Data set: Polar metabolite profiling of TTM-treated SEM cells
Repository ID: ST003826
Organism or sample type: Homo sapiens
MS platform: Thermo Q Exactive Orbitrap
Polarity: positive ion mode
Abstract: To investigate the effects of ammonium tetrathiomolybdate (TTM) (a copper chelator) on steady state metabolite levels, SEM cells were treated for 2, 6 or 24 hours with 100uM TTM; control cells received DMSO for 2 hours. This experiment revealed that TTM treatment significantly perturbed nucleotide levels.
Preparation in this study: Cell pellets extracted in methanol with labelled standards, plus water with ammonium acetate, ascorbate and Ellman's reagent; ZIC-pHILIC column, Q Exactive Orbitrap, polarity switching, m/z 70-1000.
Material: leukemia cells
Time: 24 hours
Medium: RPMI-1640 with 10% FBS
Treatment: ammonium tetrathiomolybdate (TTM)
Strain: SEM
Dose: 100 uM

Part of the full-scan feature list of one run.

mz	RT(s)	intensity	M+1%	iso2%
605.793	1116	6.8e5	-	-
656.804	1116	6.7e5	-	-
561.830	1116	6.5e5	-	-
550.840	1116	6.4e5	-	-
302.906	1116	5.6e5	-	-
667.794	1116	5.0e5	-	-
539.848	1116	4.7e5	-	-
601.849	1116	4.5e5	-	-
910.724	1116	4.1e5	-	-
426.869	1116	3.9e5	-	-
845.278	1116	3.7e5	75	-
751.776	1116	3.7e5	-	-
870.704	1116	3.5e5	-	-
136.062	1116	3.1e5	-	-
462.879	1116	3.0e5	-	-
297.922	1116	2.4e5	-	-
528.889	1116	2.0e5	-	-
466.888	1116	2.0e5	-	-
634.850	1116	1.9e5	-	-
72.758	1116	1.8e5	-	-
229.141	1116	1.8e5	-	-
77.643	1116	1.7e5	-	-
70.753	1116	1.7e5	-	-
613.341	1116	1.6e5	-	-
75.200	1116	1.5e5	-	-
91.727	1116	1.2e5	-	-
86.974	1116	1.0e5	-	-
212.033	1117	8.4e5	-	-
917.769	1117	4.2e5	-	-
677.314	1117	2.0e5	-	-
765.743	1117	1.5e5	-	-
378.880	1117	1.4e5	-	-
274.923	1118	6.6e5	-	-
674.839	1118	3.7e5	-	-
194.115	1118	3.3e5	-	-
331.210	1118	2.9e5	-	-
84.964	1118	2.4e5	-	-
678.772	1118	2.1e5	-	-
286.929	1118	2.0e5	-	-
728.324	1120	2.1e5	-	-
689.776	1120	2.0e5	-	-
252.026	1120	1.6e5	-	-
142.967	1120	1.3e5	-	-
292.921	1120	1.2e5	-	-
109.102	1121	1.7e5	-	-
296.052	1121	1.5e5	-	-
426.292	1121	9.8e4	-	-
89.108	1122	4.1e5	-	-
413.267	1122	2.0e5	-	-
148.061	1122	9.7e4	-	-
215.126	1123	2.7e5	-	-
168.939	1123	2.0e5	-	-
261.121	1123	1.2e5	-	-
781.807	1123	1.0e5	-	-
180.964	1124	3.8e5	-	-
191.165	1124	2.0e5	-	-
141.139	1124	1.4e5	-	-
877.750	1124	1.3e5	-	-
136.112	1124	1.2e5	-	-
101.071	1124	1.1e5	-	-
149.060	1125	1.5e5	-	-
190.050	1125	1.2e5	-	-
199.181	1125	1.1e5	-	-
116.107	1125	1.0e5	-	-
420.320	1125	9.1e4	-	-
79.021	1125	9.0e4	-	-
236.073	1125	8.4e4	-	-
111.092	1127	5.8e5	-	-
399.252	1127	2.1e5	-	-
111.056	1127	1.9e5	-	-
625.789	1127	1.9e5	-	-
837.731	1127	1.6e5	-	-
156.139	1127	1.3e5	-	-
319.896	1127	9.9e4	-	-
123.081	1127	9.2e4	-	-
405.200	1128	1.4e5	-	-
175.119	1128	1.4e5	-	-
128.940	1128	1.1e5	-	-
273.168	1129	5.9e5	-	-
160.181	1129	3.4e5	-	-
112.112	1129	2.2e5	-	-
159.158	1129	1.4e5	-	-
198.149	1129	1.3e5	-	-
445.979	1129	1.1e5	-	-
352.901	1129	8.5e4	-	-
140.972	1130	3.8e5	-	-
317.194	1130	1.5e5	-	-
331.003	1131	1.6e5	-	-
81.045	1132	1.1e5	-	-
768.781	1132	8.9e4	-	-
206.944	1132	8.9e4	-	-
420.333	1133	5.7e5	-	-
399.251	1133	2.7e5	-	-
171.138	1133	2.1e5	-	-
117.139	1133	1.3e5	-	-
230.140	1133	1.0e5	-	-
159.150	1133	9.5e4	-	-
154.123	1133	8.9e4	-	-
779.773	1133	7.9e4	-	-
179.036	1135	2.3e5	-	-
